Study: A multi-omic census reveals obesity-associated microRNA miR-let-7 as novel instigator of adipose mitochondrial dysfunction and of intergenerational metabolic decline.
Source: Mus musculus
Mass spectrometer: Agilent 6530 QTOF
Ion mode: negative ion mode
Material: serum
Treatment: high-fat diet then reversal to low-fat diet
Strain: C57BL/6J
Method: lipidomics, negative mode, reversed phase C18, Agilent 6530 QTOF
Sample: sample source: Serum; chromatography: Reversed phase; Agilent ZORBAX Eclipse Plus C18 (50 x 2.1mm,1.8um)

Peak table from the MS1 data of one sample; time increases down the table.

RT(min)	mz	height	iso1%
4.00	901.545	2.6e3	56
4.01	703.005	1.2e3	-
4.01	956.977	1.2e3	-
4.01	359.001	1.2e3	-
4.02	217.125	1.7e3	-
4.02	283.041	1.2e3	-
4.02	225.009	1.9e3	-
4.02	815.553	1.3e3	55
4.02	219.009	1.2e3	-
4.03	655.422	2.2e3	-
4.03	763.557	1.8e3	-
4.04	761.558	2.1e3	-
4.04	626.483	1.9e3	54
4.04	740.523	1.8e3	57
4.05	666.473	3.3e3	42
4.05	762.546	1.8e3	-
4.07	499.175	3.0e3	30
4.07	836.525	2.2e3	-
4.07	997.522	1.9e3	46
4.07	1081.696	2.1e3	61
4.07	1079.522	1.3e3	-
4.09	197.966	2.0e3	-
4.10	788.525	2.4e3	69
4.10	181.073	1.6e3	-
4.10	325.186	1.4e3	-
4.10	254.224	1.2e3	-
4.10	285.185	1.2e3	-
4.10	352.215	1.1e3	-
4.11	423.330	3.1e3	-
4.11	113.074	2.8e3	-
4.11	646.509	1.7e3	44
4.11	381.233	1.2e3	-
4.12	335.298	2.9e3	-
4.12	1119.493	2.5e3	54
4.12	319.234	1.3e3	-
4.12	644.492	1.1e3	-
4.12	1103.526	3.3e3	70
4.12	1185.531	1.7e3	72
4.12	963.523	1.7e3	-
4.12	1079.681	1.5e3	62
4.12	378.101	1.4e3	-
4.12	1201.494	1.3e3	66
4.12	972.591	1.2e3	-
4.12	310.179	1.1e3	-
4.13	1022.528	2.9e3	-
4.13	305.219	2.7e3	-
4.13	1037.491	2.4e3	64
4.13	1015.507	2.0e3	64
4.13	424.332	1.2e3	-
4.13	203.035	1.2e3	-
4.13	1647.984	1.1e3	-
4.14	918.612	2.3e3	67
4.14	1225.737	2.2e3	61
4.14	475.214	1.5e3	-
4.14	666.992	1.3e3	-
4.14	347.149	1.1e3	-
4.15	684.487	2.2e3	-
4.15	397.334	2.1e3	-
4.15	339.203	1.1e3	-
4.16	277.186	2.3e3	-
4.16	422.137	2.1e3	-
4.16	718.547	2.1e3	58
4.16	340.127	1.6e3	-
4.16	300.010	1.3e3	-
4.16	335.034	1.2e3	-
4.17	453.359	1.1e3	-
4.17	288.016	1.1e3	-
4.17	101.007	2.0e3	-
4.17	795.524	1.6e3	-
4.17	352.219	1.2e3	-
4.17	335.222	1.1e3	-
4.18	225.007	2.3e3	-
4.18	819.521	1.9e3	53
4.18	685.523	1.8e3	-
4.18	171.102	1.2e3	-
4.18	871.542	1.1e3	-
4.19	233.032	1.7e3	-
4.19	221.012	1.3e3	-
4.20	253.038	1.5e3	-
4.21	461.365	2.6e3	-
4.21	225.009	2.3e3	-
4.21	179.059	2.0e3	-
4.21	1005.577	1.6e3	56
4.21	466.315	1.5e3	-
4.21	999.572	1.3e3	72
4.21	716.521	1.2e3	-
4.22	1001.610	3.3e3	65
4.22	462.371	1.7e3	-
4.22	352.217	1.3e3	-
4.23	197.053	2.1e3	-
4.23	224.031	2.0e3	-
4.23	101.003	1.7e3	-
4.23	285.183	1.6e3	-
4.23	101.022	1.3e3	-
4.23	950.611	1.1e3	69
4.24	862.544	2.0e3	-
4.25	1451.842	1.3e3	-
4.26	1047.545	2.8e3	-
4.26	423.149	1.8e3	-
4.26	890.628	1.3e3	-
4.26	1041.521	1.3e3	55
4.26	1023.541	1.1e3	-
4.27	277.189	2.3e3	-
4.27	1129.541	2.2e3	56
4.27	311.173	1.6e3	-
4.27	1145.510	1.4e3	71
4.27	431.175	1.1e3	-
4.27	403.130	1.1e3	-
4.27	180.977	1.1e3	-
4.27	1450.838	1.7e3	-
4.27	482.155	1.3e3	-
4.28	61.991	3.2e3	-
4.28	942.539	2.3e3	34
4.28	1063.508	1.4e3	-
4.28	911.572	1.2e3	55
4.28	613.484	1.1e3	-
4.29	762.536	1.7e3	-
4.29	1211.544	1.3e3	-
4.29	146.976	1.1e3	-
4.30	829.568	2.1e3	64
4.30	712.537	2.1e3	45
4.30	221.013	1.2e3	-
4.31	495.368	1.5e3	46
4.31	195.084	1.5e3	-
4.31	203.034	1.4e3	-
4.31	777.577	2.9e3	60
4.31	769.507	1.8e3	65
4.32	101.006	2.6e3	-
4.32	878.614	1.1e3	65
4.33	628.499	3.3e3	43
4.33	730.548	1.1e3	-
4.34	545.017	3.3e3	-
4.35	847.538	2.2e3	77
4.35	160.980	1.1e3	-
4.37	876.599	1.1e3	63
4.38	441.261	1.4e3	-
4.38	743.542	1.2e3	-
4.39	917.539	1.9e3	55
4.39	867.541	1.7e3	-
4.39	403.123	1.1e3	-
4.40	953.541	1.4e3	60
4.41	742.539	2.1e3	-
4.41	767.536	2.0e3	-
4.41	225.012	1.8e3	-
4.41	736.517	1.5e3	-
4.41	772.526	1.3e3	-
4.41	703.005	1.2e3	-
4.42	785.577	1.3e3	-
4.42	161.049	1.1e3	-
4.44	276.996	2.5e3	-
4.44	461.366	2.5e3	-
4.44	983.005	1.1e3	-
4.45	151.002	1.6e3	-
4.46	795.556	3.1e3	56
4.46	393.300	2.9e3	27
4.46	388.033	1.4e3	-
4.46	160.977	1.2e3	-
4.46	791.548	1.9e3	55
4.46	874.583	1.9e3	-
4.46	423.142	1.4e3	-
4.46	772.536	1.3e3	-
4.47	766.540	2.0e3	-
4.47	195.087	1.5e3	-
4.47	283.041	1.4e3	-
4.47	253.034	1.1e3	-
4.48	551.034	2.6e3	-
4.48	359.000	1.2e3	-
4.49	239.099	3.2e3	-
4.50	403.123	1.1e3	-
4.51	913.584	2.3e3	66
4.51	712.921	1.8e3	67
4.51	101.006	1.7e3	-
4.51	869.551	1.4e3	-
4.51	952.553	1.2e3	-
4.51	870.551	2.8e3	-
4.51	756.560	1.6e3	68
4.51	696.542	1.6e3	-
4.51	423.151	1.6e3	-
4.52	291.011	2.4e3	-
4.53	401.138	1.8e3	-
4.53	373.014	1.8e3	-
4.53	209.008	1.4e3	-
4.53	285.186	1.1e3	-
4.54	400.149	3.2e3	-
4.54	411.352	1.3e3	-
4.54	172.033	1.2e3	-
4.54	697.540	1.1e3	-
4.55	419.317	2.5e3	32
4.55	422.140	2.3e3	-
4.55	1089.594	1.5e3	58
4.55	335.037	1.5e3	-
4.55	300.013	1.4e3	-
4.55	411.347	1.2e3	-
4.56	181.074	2.1e3	-
4.56	767.542	1.1e3	-
4.56	543.444	1.1e3	-
4.56	1007.591	3.0e3	57
4.56	737.538	2.7e3	55
4.56	340.129	2.0e3	-
4.56	725.929	1.9e3	82
